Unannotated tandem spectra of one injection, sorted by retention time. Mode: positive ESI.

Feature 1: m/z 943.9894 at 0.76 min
++++ (> 60 %)	943.9888
++ (5–25 %)	811.4761 254.8840 832.9937 285.8210 381.7982 264.8722 858.4814 365.8223 291.8004 382.9410 336.8073 570.6841 509.7093 474.8220 730.6001 454.9232 277.9082

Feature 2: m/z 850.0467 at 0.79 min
++++ (> 60 %)	808.0012
+++ (25–60 %)	236.9590
++ (5–25 %)	850.0350 543.9460 809.0159 228.9254 248.9179 593.0762 432.9319 808.9866 451.9558 761.8713 235.9778 655.9700 583.9694 250.9102 628.0056 695.9662

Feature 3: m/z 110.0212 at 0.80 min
++++ (> 60 %)	87.0052 99.0138 110.0210 97.0123
+++ (25–60 %)	98.0115 83.0498 105.0125 88.0225 97.0290 102.8864
++ (5–25 %)	99.9616 87.0813 99.1266

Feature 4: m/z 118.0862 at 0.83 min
++++ (> 60 %)	118.0862
++ (5–25 %)	91.0527

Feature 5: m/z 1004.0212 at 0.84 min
++++ (> 60 %)	943.9893
+++ (25–60 %)	945.0162
++ (5–25 %)	922.9895 944.9791 935.4601 945.9774 947.0477 945.8552 357.0356 424.0314 899.8370 84.0801 660.7672 679.7519 922.0074 888.3177 674.0009 454.9186

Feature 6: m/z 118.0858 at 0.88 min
++++ (> 60 %)	118.0867
++ (5–25 %)	100.0391

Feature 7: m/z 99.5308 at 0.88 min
++++ (> 60 %)	76.1087

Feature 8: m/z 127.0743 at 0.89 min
++++ (> 60 %)	116.0331 102.9731 86.0953 84.9592
+++ (25–60 %)	99.0909 110.0585

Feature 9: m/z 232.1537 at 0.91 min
++++ (> 60 %)	232.1567
+++ (25–60 %)	87.0979
++ (5–25 %)	85.0233 161.0933 210.9718 143.9994 217.1462 169.9491 173.0783 173.0993

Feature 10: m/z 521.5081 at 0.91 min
++++ (> 60 %)	498.9975 498.4982
+++ (25–60 %)	247.9307 507.5017 509.9990 399.2344 298.8680 422.7755 516.4930 367.0510 213.9534 409.0450 212.9514 453.9438 510.4884 464.3882 443.8401 198.9996

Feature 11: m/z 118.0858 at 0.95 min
++++ (> 60 %)	118.0858
++ (5–25 %)	100.0769

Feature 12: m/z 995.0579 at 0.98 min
++++ (> 60 %)	922.0117
+++ (25–60 %)	531.5045
++ (5–25 %)	923.0223 545.9735 677.9636 321.9339 591.7742 433.9538 934.4084 924.0706 789.9883 229.1268 320.9177 657.9595 246.0469 791.2679 537.9352 350.8685

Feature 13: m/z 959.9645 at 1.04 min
++++ (> 60 %)	959.9688
++ (5–25 %)	957.9918 757.9196 399.0120 858.9753 919.6040 409.9098 471.7596 722.8930 346.0555 700.4617 737.7736 921.9867 736.8290 287.9552 173.0783 924.0038 799.8517

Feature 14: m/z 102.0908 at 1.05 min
++++ (> 60 %)	97.0267 79.0156 88.0223 84.9598 102.0895 93.9009
+++ (25–60 %)	99.9376
++ (5–25 %)	91.0583

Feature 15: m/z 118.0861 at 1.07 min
++++ (> 60 %)	118.0853
++ (5–25 %)	100.0808

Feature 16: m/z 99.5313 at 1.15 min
++++ (> 60 %)	78.0529

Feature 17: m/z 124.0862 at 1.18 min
++++ (> 60 %)	124.0852
+++ (25–60 %)	123.1145 124.0316 123.0801
++ (5–25 %)	123.0437

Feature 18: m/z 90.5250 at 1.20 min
++++ (> 60 %)	88.0228 90.5242
+++ (25–60 %)	88.7044

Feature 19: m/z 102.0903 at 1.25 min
++++ (> 60 %)	102.0892 88.0173
+++ (25–60 %)	87.9944 79.0168 97.0279 84.9554
++ (5–25 %)	86.0233

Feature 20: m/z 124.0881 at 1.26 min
++++ (> 60 %)	124.0884
+++ (25–60 %)	104.0287 84.9573 97.0631 82.0257

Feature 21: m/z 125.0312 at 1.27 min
++++ (> 60 %)	84.9593 125.0296

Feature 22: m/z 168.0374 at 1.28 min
++++ (> 60 %)	125.9833
+++ (25–60 %)	151.0931 127.9876 149.9760 109.1032 168.0356 90.9749 124.0734 162.0079
++ (5–25 %)	85.0727 85.9643

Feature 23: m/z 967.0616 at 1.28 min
++++ (> 60 %)	922.0028
+++ (25–60 %)	923.0023 581.9789 563.9598 225.0735 795.5061
++ (5–25 %)	513.7992 370.9534 677.8713 489.9622 776.7736 267.1218 868.6444 923.9976 677.9749 714.9831 549.0990 927.3422

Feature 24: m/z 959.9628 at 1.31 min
++++ (> 60 %)	959.9660
+++ (25–60 %)	957.9767
++ (5–25 %)	809.6585 808.7368 549.0294 686.7352 564.9755 677.1473 436.9612 298.9814 483.8215 599.9602 901.9966 940.9642 383.9527 920.9128 660.8998 784.9618

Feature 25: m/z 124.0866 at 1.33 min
++++ (> 60 %)	124.0836
+++ (25–60 %)	78.9953 105.0348 107.9477

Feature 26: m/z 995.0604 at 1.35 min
++++ (> 60 %)	922.0201
+++ (25–60 %)	923.0067 791.0106 341.9337 565.9492 307.1553 361.9464
++ (5–25 %)	241.9667 758.9982 299.9171 647.3305 789.9990 229.9248 669.7754 536.0004 660.8027 919.9478 922.3249

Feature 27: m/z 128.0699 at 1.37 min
++++ (> 60 %)	128.0663 84.0546
+++ (25–60 %)	115.1119

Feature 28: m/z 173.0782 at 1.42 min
++++ (> 60 %)	173.0816
+++ (25–60 %)	130.9712
++ (5–25 %)	116.0737 144.0948 157.1041 88.0149 116.9362 118.0675 162.0130 119.0828 150.0150 90.9009

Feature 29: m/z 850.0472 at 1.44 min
++++ (> 60 %)	807.9951
+++ (25–60 %)	850.0445
++ (5–25 %)	663.7953 451.9553 468.9271 449.9671 220.8675 243.9404 236.9671 297.9339 655.9672 300.9265 684.5280 254.9725 809.9751 458.1422 544.0706 222.9938

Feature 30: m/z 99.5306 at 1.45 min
++++ (> 60 %)	97.0279
+++ (25–60 %)	88.0224

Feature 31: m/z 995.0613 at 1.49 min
++++ (> 60 %)	922.0078
++ (5–25 %)	922.1140 751.1655 923.0162 856.8507 403.9632 657.9830 677.9794 675.9738 228.9884 703.9705 543.9457 583.9520 641.0594 98.9149 853.9786 873.8320 247.9026

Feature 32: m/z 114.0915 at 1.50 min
++++ (> 60 %)	114.0904
+++ (25–60 %)	85.0783

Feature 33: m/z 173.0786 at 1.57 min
++++ (> 60 %)	173.0782 114.0914
+++ (25–60 %)	112.0717 125.9850 125.9671 154.9679 131.0349 150.0179 116.0501
++ (5–25 %)	90.9028

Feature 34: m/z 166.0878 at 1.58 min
++++ (> 60 %)	125.9850
+++ (25–60 %)	102.9710 149.1131 123.0768 151.0076 123.0437 147.0448 162.0104 166.0866 131.0667 151.0980
++ (5–25 %)	125.0718 120.0783 84.9554

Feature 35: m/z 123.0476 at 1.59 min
++++ (> 60 %)	106.0764 79.0147 79.0518 92.0093 111.0397
++ (5–25 %)	88.0224

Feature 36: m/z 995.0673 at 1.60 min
++++ (> 60 %)	922.0071
+++ (25–60 %)	923.0002
++ (5–25 %)	968.4806 213.0500 227.9157 789.9822 677.9648 922.1117 950.0350 483.9440 675.9993 602.6558 535.0758 76.0722 193.0604 808.0190 432.0262 858.0611

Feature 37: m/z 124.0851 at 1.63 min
++++ (> 60 %)	124.0891 95.0506 91.0299
+++ (25–60 %)	100.0350 107.0697 79.0519
++ (5–25 %)	113.9673

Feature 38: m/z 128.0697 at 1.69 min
++++ (> 60 %)	128.0724
++ (5–25 %)	99.0553

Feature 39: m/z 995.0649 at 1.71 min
++++ (> 60 %)	922.0098
+++ (25–60 %)	185.0524 809.8453
++ (5–25 %)	565.8926 486.9048 565.9730 319.9250 902.9941 923.0116 268.9240 535.9868 789.9827 927.7545 349.0018 791.9783 808.0248 895.3226 677.9805

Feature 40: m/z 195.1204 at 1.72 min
++++ (> 60 %)	195.1212
+++ (25–60 %)	116.9663 179.0259 128.0146 164.9562 153.1255 97.1004 179.0911 90.0595 170.9535 178.1280 190.9889 117.0007 173.9765 136.0711 101.0556 161.1008
++ (5–25 %)	181.2055

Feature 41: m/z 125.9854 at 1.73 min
++++ (> 60 %)	81.0778 110.9696 84.9572

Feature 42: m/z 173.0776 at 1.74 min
++++ (> 60 %)	173.0791
+++ (25–60 %)	128.1069 114.0883 132.8868 111.0785 130.9643 133.0244 155.1011 84.0600 115.0714 150.0150 157.1165
++ (5–25 %)	139.0405 162.0029 84.9683

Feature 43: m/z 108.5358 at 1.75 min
++++ (> 60 %)	98.5115
+++ (25–60 %)	87.0070
++ (5–25 %)	98.0134 97.7420 105.4243

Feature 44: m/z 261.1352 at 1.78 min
++++ (> 60 %)	233.1191 232.0731 170.0607 218.9693 219.0399 162.0106 116.9170 130.9008 210.9142 236.9621 213.0937 132.1114 245.0976 112.1181 131.0441
+++ (25–60 %)	116.0652 238.9645 259.0551

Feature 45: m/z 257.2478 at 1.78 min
++++ (> 60 %)	239.1481 257.2472
+++ (25–60 %)	147.1462 213.1692 139.1075 115.0736 97.1005 198.9605 181.0799 223.0504 223.1306 238.1938 217.9996
++ (5–25 %)	177.1161 242.1989

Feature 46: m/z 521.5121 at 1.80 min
++++ (> 60 %)	498.9847 507.4953
+++ (25–60 %)	331.7444 498.4872 500.9893 280.8487 460.9467 186.9937 454.9405 446.9787 285.0115 498.5149 341.1441 156.0272 166.0228 268.8534 413.9367 499.2422

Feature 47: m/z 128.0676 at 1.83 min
++++ (> 60 %)	128.0699 106.9772

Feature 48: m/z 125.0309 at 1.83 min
++++ (> 60 %)	122.0382
+++ (25–60 %)	108.0449

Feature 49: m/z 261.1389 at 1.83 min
++++ (> 60 %)	137.0601 159.0863 217.1025 132.0976 180.0969 236.8857 132.1204 102.0566 227.1064 173.0079
+++ (25–60 %)	222.0363 203.0357 215.0804 128.9499 245.0970 97.1044
++ (5–25 %)	157.9725

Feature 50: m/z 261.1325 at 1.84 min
++++ (> 60 %)	261.1308
++ (5–25 %)	123.0946 246.0908 245.0946 147.1197 144.0019 86.0954 218.8928 135.0036 202.9536

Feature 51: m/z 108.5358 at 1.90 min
++++ (> 60 %)	98.5111
+++ (25–60 %)	90.9503

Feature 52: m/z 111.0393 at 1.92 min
++++ (> 60 %)	98.5107 99.5109 89.5039
+++ (25–60 %)	100.2400

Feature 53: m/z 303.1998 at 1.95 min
++++ (> 60 %)	303.1996
+++ (25–60 %)	245.9690
++ (5–25 %)	184.0612 136.0680 121.0344 176.1095 228.0058 202.0991 287.1665 113.0545 268.0812 201.0999 301.1371 133.9638 175.1085 175.1269 269.1694 200.1089

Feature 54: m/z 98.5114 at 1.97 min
++++ (> 60 %)	98.9841 99.0053
+++ (25–60 %)	97.0260 97.9937 98.0626

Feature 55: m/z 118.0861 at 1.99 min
++++ (> 60 %)	118.0863
++ (5–25 %)	92.9077

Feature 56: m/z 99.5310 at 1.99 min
++++ (> 60 %)	99.0791 98.9821

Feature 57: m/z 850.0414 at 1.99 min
++++ (> 60 %)	807.9989
+++ (25–60 %)	809.0008
++ (5–25 %)	850.0469 297.9307 693.6970 677.9650 347.1475 543.9318 317.9597 561.8615 524.1153 809.0706 299.9310 315.0512 411.9450 250.9479 206.9661 685.7616

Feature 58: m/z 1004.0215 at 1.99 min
++++ (> 60 %)	943.9948
++ (5–25 %)	445.2192 944.9900 892.8738 80.9455 84.0783 459.0619 374.0575 636.1415 610.9954 549.6539 879.6710 234.0061 764.5179 219.0663 800.0940 517.0309 863.9761

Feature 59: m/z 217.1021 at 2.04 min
++++ (> 60 %)	217.1024
+++ (25–60 %)	125.0986 194.9377 183.1031 144.0841 99.0415 179.1324 193.9342
++ (5–25 %)	83.0244 181.0772 127.0718
+ (≤ 5 %)	139.0852

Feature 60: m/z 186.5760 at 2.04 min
++++ (> 60 %)	181.9489 175.0691
+++ (25–60 %)	165.0457 156.0358 124.8675 177.0076 168.0987 178.0353 185.0199 181.1307 85.0655 167.0643 151.0761 153.0912 163.9443
++ (5–25 %)	160.0052 82.0275 166.0586

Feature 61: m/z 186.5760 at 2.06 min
++++ (> 60 %)	166.0614
+++ (25–60 %)	175.0731 185.0253
++ (5–25 %)	171.9791 95.0835 172.0104 177.0499 84.0892 118.0740 160.8083 146.0318 181.9744 121.1000 100.9438 167.0591 155.0231 158.0149 127.0673

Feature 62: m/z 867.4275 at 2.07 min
++++ (> 60 %)	319.1247
+++ (25–60 %)	593.2741 593.2334 487.2050
++ (5–25 %)	320.1268 191.0405 594.2748 588.2552 590.2616 233.0498 251.0127 592.2319 318.0751 401.1263 207.0293 174.0159 573.2660 359.0629

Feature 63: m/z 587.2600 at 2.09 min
++++ (> 60 %)	313.1143
+++ (25–60 %)	587.2601 314.1263
++ (5–25 %)	183.0446 329.1158 373.1039 185.0253 501.1880 264.0605 450.1991 288.0767 286.1084 201.0513 297.1458 438.1878 315.1122 210.0633 268.0970

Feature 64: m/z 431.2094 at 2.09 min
++++ (> 60 %)	257.1486 275.1609
+++ (25–60 %)	201.0542 111.0820 129.0686 269.0857 221.0921 203.0383 313.0917 219.0632 131.0531 240.1223 239.1382 183.0421
++ (5–25 %)	147.0766 329.1092 294.1273 285.1287

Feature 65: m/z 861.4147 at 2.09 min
++++ (> 60 %)	587.2557
+++ (25–60 %)	588.2618 501.1830
++ (5–25 %)	589.2645 183.0438 415.1149 268.1055 313.1183 329.1069 286.1069 587.7638 449.7394 459.1749 233.0491 502.1774 502.1850 282.0623 289.1217

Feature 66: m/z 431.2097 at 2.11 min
++++ (> 60 %)	257.1484 275.1593 111.0802 201.0547
+++ (25–60 %)	130.0497 129.0666 183.0422 147.0818 271.0938 416.1232 329.1097 415.1229 286.1038
++ (5–25 %)	323.3116 221.0495 130.0900 310.1133 177.0843

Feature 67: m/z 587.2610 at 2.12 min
++++ (> 60 %)	587.2549 313.1159
+++ (25–60 %)	329.1149 501.1939 373.1055 415.1072 315.1167 459.1598 227.0657 269.0800 311.1223 271.0938 452.1753 310.1063
++ (5–25 %)	327.0576 450.1921 297.1490 222.0479

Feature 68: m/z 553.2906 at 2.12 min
++++ (> 60 %)	275.1590 279.1360 162.0218 257.1486
+++ (25–60 %)	262.1080 280.1371 276.1607 111.0812
++ (5–25 %)	297.1431 277.1628 213.0762 129.0655 101.0737 130.0471 259.1502 244.1423 254.9535 264.0993

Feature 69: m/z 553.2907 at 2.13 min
++++ (> 60 %)	275.1584 279.1357 257.1513
+++ (25–60 %)	162.0197 111.0806 147.0733 258.1561 280.1432 297.1409 277.1675 262.1079 163.0282
++ (5–25 %)	461.1514 99.0514 527.9955 148.0785 281.1358 277.1408

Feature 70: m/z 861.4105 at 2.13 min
++++ (> 60 %)	587.2599
+++ (25–60 %)	588.2605 501.1911 373.1102 183.0431
++ (5–25 %)	268.0995 329.1071 310.1050 502.1961 313.1168 310.2955 459.1841 457.1942 181.0345 589.2634 121.0257 417.2231 330.1459

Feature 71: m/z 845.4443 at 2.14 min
++++ (> 60 %)	297.1427
+++ (25–60 %)	298.1454
++ (5–25 %)	571.2944 257.1502 808.0220 572.2945 807.9833 275.1568 280.1118 573.2894 279.1345 231.0519 588.2498 214.0495 276.1677 587.2583 227.0811 169.0563

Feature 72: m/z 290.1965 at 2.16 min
++++ (> 60 %)	290.1947
+++ (25–60 %)	145.0481
++ (5–25 %)	147.0443 139.0395 144.0989 165.0553 251.0803 123.0440 188.0744 134.0260 162.0232 127.0741 177.0288 266.0932 271.0514 169.0744 276.0918 152.8307

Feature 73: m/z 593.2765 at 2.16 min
++++ (> 60 %)	319.1303
+++ (25–60 %)	337.1283 540.0170 276.1710 381.0837 417.2191 418.1047 517.1667 500.6023 395.0870 320.1377 376.1405 298.1470 301.1028 337.1027 342.9345 173.0314 191.0402

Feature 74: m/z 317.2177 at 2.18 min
++++ (> 60 %)	317.2186
++ (5–25 %)	189.1335 299.2053 127.0908 238.1907 130.0844 196.1664 215.1174 128.0867 231.1404 109.0722 133.0153 228.0089
+ (≤ 5 %)	111.0795 112.0907 95.0836 237.0539 196.9551

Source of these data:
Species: Homo sapiens
Instrument: maXis
Run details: clinical group: healthy; treatment: common beauty products applied; material: skin swab, Armpit; method: C18 positive ESI, maXis Q-TOF; time: week 6
Study: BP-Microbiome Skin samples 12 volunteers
